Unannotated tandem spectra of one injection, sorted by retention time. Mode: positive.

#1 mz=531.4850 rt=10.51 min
1) 531.4865;999
2) 529.5520;69
3) 158.9622;56
4) 529.4065;52

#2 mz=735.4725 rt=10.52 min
1) 699.4902;999
2) 701.5094;518
3) 700.4935;419
4) 419.2530;301
5) 702.5031;233
6) 679.5240;172
7) 460.2768;113
8) 677.5167;108
9) 673.4692;105
10) 420.2554;100
11) 675.4909;99
12) 678.5157;90
13) 735.4755;84
14) 720.5543;83
15) 700.4452;81
16) 733.4290;75
17) 80.9460;62
18) 325.2025;55
19) 702.4308;53
20) 606.4517;52

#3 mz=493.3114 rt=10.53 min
1) 493.3125;999
2) 184.8835;43

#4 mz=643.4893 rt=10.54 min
1) 643.4911;999
2) 358.2813;39
3) 640.5945;27
4) 325.2129;24
5) 357.2849;20
6) 574.5233;17
7) 605.4590;14
8) 575.5121;14

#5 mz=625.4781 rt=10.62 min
1) 622.0272;999
2) 625.4798;957
3) 623.0309;337
4) 540.0053;123
5) 477.9885;68
6) 558.0216;61
7) 541.0119;51
8) 623.5016;51
9) 475.9936;50
10) 393.9689;46
11) 455.9840;30
12) 351.9593;24
13) 331.9499;23
14) 289.9377;23

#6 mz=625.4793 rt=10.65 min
1) 622.0291;999
2) 625.4807;571
3) 623.0320;299
4) 540.0071;136
5) 558.0171;57
6) 477.9904;54
7) 413.9729;34
8) 393.9663;33
9) 475.9915;26
10) 331.9529;24
11) 457.9787;24
12) 415.9713;24
13) 541.0082;23

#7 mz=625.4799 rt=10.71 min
1) 622.0275;999
2) 623.0316;249
3) 540.0048;138
4) 625.4811;62
5) 558.0226;61
6) 477.9897;51
7) 415.9739;44
8) 393.9685;37
9) 475.9961;28
10) 478.9911;25
11) 331.9556;21

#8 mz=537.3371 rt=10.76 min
1) 537.3405;999
2) 282.2792;200
3) 522.5195;159
4) 287.1933;116
5) 256.2608;95
6) 158.9630;64
7) 523.5200;59
8) 318.7915;56
9) 216.9218;55
10) 208.8897;45
11) 500.2846;41
12) 301.2891;40
13) 206.8871;38

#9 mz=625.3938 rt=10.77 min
1) 622.0281;999
2) 623.0303;252
3) 625.3905;246
4) 540.0043;122
5) 477.9873;59
6) 558.0161;47
7) 475.9959;31
8) 455.9830;31
9) 393.9680;28

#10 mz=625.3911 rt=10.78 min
1) 622.0268;999
2) 623.0327;243
3) 625.3917;210
4) 540.0047;135
5) 558.0186;50
6) 477.9866;44
7) 393.9692;43
8) 475.9952;37
9) 331.9552;27
10) 415.9705;24

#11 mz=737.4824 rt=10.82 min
1) 701.5082;999
2) 702.5121;390
3) 676.4969;213
4) 679.5294;183
5) 675.4891;180
6) 419.2549;135
7) 80.9465;95
8) 703.5151;90
9) 680.5243;82
10) 737.4933;77
11) 735.4497;59
12) 82.9420;51
13) 677.4945;51
14) 420.2563;42
15) 734.4442;33
16) 226.9499;31

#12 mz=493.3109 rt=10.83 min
1) 493.3135;999
2) 363.7856;50
3) 491.2054;49
4) 491.3760;42

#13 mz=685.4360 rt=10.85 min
1) 685.4351;999
2) 216.9188;13
3) 562.5191;9
4) 226.9472;8

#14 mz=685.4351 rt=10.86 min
1) 685.4356;999

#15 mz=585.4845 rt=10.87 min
1) 585.4852;999
2) 582.3700;149
3) 303.2263;89
4) 583.3743;52
5) 304.2292;28
6) 305.2363;19
7) 480.7402;17

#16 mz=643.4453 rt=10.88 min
1) 607.4674;999
2) 327.2245;747
3) 325.2081;686
4) 608.4710;399
5) 328.2300;185
6) 585.4916;91
7) 326.2101;89
8) 609.4742;77
9) 80.9471;69
10) 358.2790;62
11) 586.4924;39
12) 588.5385;39
13) 329.2318;37
14) 357.2761;32
15) 641.5834;25
16) 359.2830;23

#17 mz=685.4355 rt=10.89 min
1) 685.4350;999

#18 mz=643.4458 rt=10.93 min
1) 607.4645;999
2) 327.2250;628
3) 325.2112;589
4) 608.4695;318
5) 328.2282;104
6) 585.4779;104
7) 326.2088;64
8) 609.4725;57
9) 80.9460;51
10) 357.2784;35
11) 586.4838;34
12) 158.9614;27

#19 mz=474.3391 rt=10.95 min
1) 474.3388;999
2) 208.0409;160
3) 209.0475;66
4) 471.3265;33
5) 90.9754;22
6) 158.9624;16
7) 210.0524;15

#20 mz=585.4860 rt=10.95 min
1) 585.4847;999
2) 582.3644;398
3) 583.3694;199
4) 303.2237;120
5) 95.0853;90
6) 226.9501;66
7) 216.9137;57
8) 305.2514;57
9) 128.9509;52
10) 251.1971;51
11) 163.1436;46

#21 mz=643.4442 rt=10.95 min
1) 607.4645;999
2) 325.2110;705
3) 327.2239;612
4) 608.4695;535
5) 326.2126;168
6) 357.2733;160
7) 328.2299;119
8) 586.4893;78
9) 585.4872;77
10) 609.4709;77
11) 363.1806;76
12) 588.5253;57
13) 216.9192;54
14) 641.5986;44
15) 640.4982;43
16) 368.9898;41
17) 184.8864;41
18) 528.4769;41
19) 80.9469;40
20) 329.2326;39
21) 226.9521;37
22) 610.4760;37

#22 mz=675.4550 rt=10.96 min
1) 607.4658;999
2) 327.2261;597
3) 325.2093;433
4) 608.4708;348
5) 328.2305;147
6) 326.2102;107
7) 607.3943;80
8) 634.4824;70
9) 609.4731;57
10) 218.9184;53

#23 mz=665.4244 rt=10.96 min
1) 607.4667;999
2) 325.2103;546
3) 327.2215;438
4) 608.4683;409
5) 633.4796;303
6) 226.9524;212
7) 351.2239;194
8) 328.2289;102
9) 495.2652;100
10) 158.9616;98
11) 634.4886;88
12) 326.2101;77
13) 609.4631;69
14) 216.9191;64
15) 551.3340;57
16) 662.5342;56
17) 440.2114;55
18) 607.4089;51

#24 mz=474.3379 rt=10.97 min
1) 474.3398;999
2) 208.0406;159
3) 209.0465;49
4) 471.3309;19
5) 472.3300;17
6) 210.0527;8
7) 90.9752;7

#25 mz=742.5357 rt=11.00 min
1) 742.5350;999
2) 460.2801;178
3) 461.2838;61
4) 607.4669;14
5) 462.2916;13
6) 325.2097;10
7) 701.5189;10
8) 608.4606;8
9) 226.9524;7

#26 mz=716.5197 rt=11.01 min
1) 716.5182;999
2) 460.2779;257
3) 713.4434;193
4) 461.2790;84
5) 714.4505;68
6) 659.4932;43
7) 158.9637;18
8) 713.3718;16
9) 377.2480;15
10) 226.9503;13
11) 660.5010;12

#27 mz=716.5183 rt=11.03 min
1) 716.5190;999
2) 460.2780;296
3) 713.4432;197
4) 461.2800;84
5) 659.4995;80
6) 714.4487;67
7) 660.4968;41
8) 377.2414;28
9) 327.2282;20
10) 226.9436;16
11) 462.2856;15
12) 216.9174;14
13) 328.2261;12
14) 714.3500;11

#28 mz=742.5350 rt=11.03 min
1) 742.5349;999
2) 460.2819;308
3) 701.5048;274
4) 702.5091;126
5) 615.4956;98
6) 703.5224;56
7) 461.2901;44
8) 704.5308;43
9) 607.4689;32
10) 740.4998;28

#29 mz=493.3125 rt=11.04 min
1) 493.3112;999
2) 158.9623;56

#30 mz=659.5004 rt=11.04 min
1) 377.2404;999
2) 659.4983;618
3) 327.2248;481
4) 378.2441;221
5) 328.2278;103
6) 309.2554;57
7) 245.1522;50
8) 355.2578;47

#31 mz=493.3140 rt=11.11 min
1) 493.3108;999
2) 158.9607;38
3) 184.8861;36

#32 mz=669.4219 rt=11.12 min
1) 669.4199;999
2) 226.9486;169
3) 602.5519;128
4) 80.9458;91
5) 666.6275;74
6) 603.5566;55
7) 667.4473;50

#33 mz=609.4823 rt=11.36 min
1) 327.2249;999
2) 609.4818;400
3) 328.2277;226
4) 329.2351;35

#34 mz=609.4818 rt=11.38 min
1) 327.2249;999
2) 609.4814;384
3) 328.2283;218
4) 329.2325;31

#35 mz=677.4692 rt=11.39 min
1) 327.2246;999
2) 609.4814;899
3) 610.4852;416
4) 328.2292;177
5) 611.4930;79
6) 329.2299;27
7) 612.4966;24
8) 609.4055;20

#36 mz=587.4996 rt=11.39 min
1) 587.5008;999
2) 327.2260;243
3) 328.2282;212
4) 584.4675;154
5) 302.2116;133
6) 305.2448;129
7) 301.2095;97
8) 585.4736;75
9) 216.9251;33
10) 158.9609;21
11) 306.2427;19
12) 329.2310;19

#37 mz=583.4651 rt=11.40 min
1) 327.2247;999
2) 301.2094;629
3) 581.3646;591
4) 583.4656;555
5) 328.2285;178
6) 302.2112;98
7) 329.2371;31
8) 305.2408;29
9) 581.2625;24

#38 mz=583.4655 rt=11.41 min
1) 581.3658;999
2) 327.2253;712
3) 301.2087;437
4) 583.4670;322
5) 328.2286;118
6) 302.2136;55
7) 158.9604;39
8) 90.9770;31
9) 216.9168;30

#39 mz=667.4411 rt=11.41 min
1) 327.2256;999
2) 609.4819;864
3) 610.4855;389
4) 328.2320;178
5) 158.9601;79
6) 611.4866;78
7) 610.4369;51
8) 226.9488;50
9) 277.2121;41

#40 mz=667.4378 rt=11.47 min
1) 609.4819;999
2) 327.2248;975
3) 610.4850;368
4) 328.2293;173
5) 226.9484;85
6) 327.1814;45
7) 611.4802;44
8) 329.2262;40
9) 609.3984;35

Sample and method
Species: Homo sapiens
Instrument: maXis
Preparation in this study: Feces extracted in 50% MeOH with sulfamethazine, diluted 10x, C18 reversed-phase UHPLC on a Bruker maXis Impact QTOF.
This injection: treatment: no buffer; clinical group: HIV infection with opioid and methamphetamine addiction; method: C18 RP-UHPLC, Bruker maXis Impact; extract: 50% methanol; material: feces
Title: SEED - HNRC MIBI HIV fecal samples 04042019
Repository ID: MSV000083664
